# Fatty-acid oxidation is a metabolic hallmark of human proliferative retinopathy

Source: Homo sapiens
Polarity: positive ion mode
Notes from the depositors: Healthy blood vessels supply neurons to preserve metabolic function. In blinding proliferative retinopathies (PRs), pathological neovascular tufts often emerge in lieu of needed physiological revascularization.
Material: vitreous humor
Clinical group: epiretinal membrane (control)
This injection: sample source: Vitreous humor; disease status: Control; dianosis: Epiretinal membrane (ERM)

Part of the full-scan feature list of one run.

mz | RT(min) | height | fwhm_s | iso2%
192.175 | 4.52 | 7.5e4 | 5 | -
271.165 | 4.53 | 1.7e5 | 7 | -
254.033 | 4.53 | 1.0e5 | 6 | -
174.040 | 4.54 | 1.6e5 | 4 | -
235.056 | 4.54 | 1.5e5 | 3 | -
588.478 | 4.54 | 8.6e4 | 5 | -
273.168 | 4.55 | 4.4e5 | 6 | -
616.463 | 4.55 | 2.1e5 | 6 | -
199.168 | 4.55 | 1.5e5 | 6 | -
148.060 | 4.55 | 1.5e5 | 12 | -
245.174 | 4.55 | 1.4e5 | 6 | -
158.096 | 4.55 | 8.8e4 | 7 | -
142.061 | 4.56 | 2.4e5 | 6 | -
242.126 | 4.56 | 1.4e5 | 6 | -
80.948 | 4.57 | 5.2e5 | 19 | -
125.986 | 4.59 | 1.0e5 | 12 | -
235.119 | 4.59 | 7.9e4 | 27 | -
360.362 | 4.59 | 3.5e5 | 9 | -
99.044 | 4.59 | 2.9e5 | 23 | -
214.085 | 4.59 | 1.7e5 | 5 | -
168.066 | 4.59 | 1.4e5 | 25 | -
77.039 | 4.59 | 1.1e5 | 10 | -
174.040 | 4.60 | 6.8e5 | 4 | -
333.334 | 4.60 | 3.8e5 | 8 | -
326.378 | 4.60 | 3.4e5 | 9 | -
91.054 | 4.60 | 1.9e5 | 3 | -
372.114 | 4.60 | 1.7e5 | 40 | -
655.316 | 4.60 | 1.5e5 | 3 | -
367.070 | 4.60 | 1.4e5 | 3 | -
81.070 | 4.60 | 1.1e5 | 37 | -
231.143 | 4.60 | 9.8e4 | 11 | -
144.982 | 4.61 | 1.0e6 | 6 | -
376.267 | 4.61 | 3.2e5 | 9 | -
254.190 | 4.61 | 1.9e5 | 3 | -
151.168 | 4.61 | 1.4e5 | 10 | -
225.169 | 4.61 | 1.3e5 | 8 | -
286.157 | 4.61 | 1.0e5 | 6 | -
220.206 | 4.61 | 1.0e5 | 8 | -
115.957 | 4.61 | 8.9e4 | 25 | -
301.004 | 4.61 | 8.5e4 | 9 | -
162.112 | 4.61 | 7.7e4 | 27 | -
145.049 | 4.62 | 1.2e6 | 16 | -
180.087 | 4.62 | 1.1e6 | 9 | -
97.028 | 4.62 | 1.1e6 | 8 | -
298.347 | 4.62 | 4.6e5 | 8 | -
214.084 | 4.62 | 2.0e5 | 9 | -
257.150 | 4.62 | 1.6e5 | 8 | -
156.984 | 4.62 | 1.2e5 | 28 | -
115.039 | 4.62 | 9.9e4 | 24 | -
108.081 | 4.62 | 8.8e4 | 9 | -
210.097 | 4.62 | 8.7e4 | 10 | -
157.050 | 4.62 | 8.6e4 | 12 | -
716.552 | 4.62 | 8.6e4 | 7 | -
102.128 | 4.62 | 8.5e4 | 26 | -
91.054 | 4.63 | 2.6e5 | 2 | -
104.107 | 4.63 | 1.7e5 | 41 | -
369.352 | 4.63 | 1.3e5 | 6 | -
234.222 | 4.63 | 1.1e5 | 6 | -
702.536 | 4.63 | 1.1e5 | 20 | -
602.447 | 4.63 | 7.6e4 | 6 | -
247.108 | 4.64 | 8.1e5 | 8 | -
270.316 | 4.64 | 2.4e5 | 8 | -
258.279 | 4.64 | 2.1e5 | 10 | -
242.284 | 4.64 | 2.1e5 | 12 | -
219.113 | 4.64 | 1.5e5 | 8 | -
256.264 | 4.64 | 1.2e5 | 9 | -
231.251 | 4.64 | 1.1e5 | 7 | -
122.096 | 4.64 | 1.0e5 | 11 | -
101.071 | 4.64 | 8.3e4 | 10 | -
147.076 | 4.65 | 8.0e5 | 7 | -
136.076 | 4.65 | 4.2e5 | 8 | -
267.125 | 4.65 | 1.7e5 | 8 | -
312.362 | 4.65 | 1.5e5 | 9 | -
340.394 | 4.65 | 8.2e4 | 7 | -
304.300 | 4.66 | 8.0e5 | 10 | -
129.066 | 4.66 | 7.9e5 | 8 | -
368.425 | 4.66 | 4.5e5 | 10 | -
84.044 | 4.66 | 4.1e5 | 9 | -
320.204 | 4.66 | 3.6e5 | 8 | -
91.054 | 4.66 | 3.0e5 | 3 | -
214.253 | 4.66 | 2.7e5 | 8 | -
200.237 | 4.66 | 1.2e5 | 9 | -
182.190 | 4.66 | 1.0e5 | 10 | -
295.048 | 4.66 | 8.7e4 | 8 | -
262.180 | 4.66 | 1.1e6 | 12 | -
186.222 | 4.66 | 9.9e5 | 9 | -
99.080 | 4.66 | 6.9e5 | 25 | -
230.248 | 4.66 | 6.6e5 | 9 | -
251.047 | 4.66 | 4.8e5 | 3 | -
288.290 | 4.66 | 1.8e5 | 8 | -
157.170 | 4.66 | 1.4e5 | 7 | -
284.331 | 4.66 | 1.3e5 | 9 | -
244.264 | 4.66 | 1.3e5 | 6 | -
192.175 | 4.66 | 1.1e5 | 3 | -
267.122 | 4.66 | 1.1e5 | 10 | -
280.191 | 4.66 | 8.9e4 | 12 | -
139.039 | 4.66 | 8.4e4 | 25 | -
163.060 | 4.67 | 6.2e5 | 8 | -
271.146 | 4.67 | 2.3e5 | 4 | -
81.033 | 4.67 | 1.9e5 | 8 | -
